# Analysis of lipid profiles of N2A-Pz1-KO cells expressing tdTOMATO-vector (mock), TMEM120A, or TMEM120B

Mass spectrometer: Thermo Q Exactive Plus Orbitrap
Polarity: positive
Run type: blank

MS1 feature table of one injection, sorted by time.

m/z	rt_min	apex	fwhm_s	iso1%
349.179	6.18	2.3e4	17	-
316.175	6.20	5.3e4	13	-
338.157	6.23	2.1e4	12	-
519.319	6.25	3.5e4	13	32
443.275	6.29	3.3e4	13	24
330.191	6.36	5.4e4	15	-
342.263	6.36	2.6e4	16	-
314.159	6.41	3.7e4	12	-
461.285	6.42	1.5e4	11	-
769.303	6.45	1.4e4	20	-
339.111	6.46	1.4e4	13	-
447.270	6.48	2.5e4	11	-
404.233	6.49	1.5e4	8	-
441.130	6.50	3.0e4	9	-
404.178	6.52	4.3e4	10	-
449.236	6.52	1.7e4	11	-
333.997	6.53	2.6e4	43	-
490.279	6.54	1.7e4	12	-
448.232	6.55	5.2e4	16	-
378.212	6.55	4.0e4	15	-
311.184	6.56	1.6e4	9	-
316.940	6.57	3.1e4	36	-
534.918	6.57	1.7e4	30	-
379.985	6.57	1.6e4	46	-
301.164	6.57	1.5e4	43	-
651.219	6.57	1.4e4	7	-
419.081	6.58	1.9e4	32	-
647.282	6.58	1.8e4	9	-
533.335	6.58	1.4e4	5	-
419.045	6.58	1.4e4	15	-
369.169	6.59	4.4e4	12	-
486.284	6.59	2.7e4	12	-
518.291	6.59	2.2e4	11	-
436.196	6.59	2.1e4	11	-
476.264	6.59	1.4e4	9	-
435.158	6.60	4.1e4	11	-
349.970	6.60	4.1e4	10	-
550.911	6.60	2.5e4	26	-
499.284	6.60	2.2e4	10	-
339.111	6.60	2.1e4	18	-
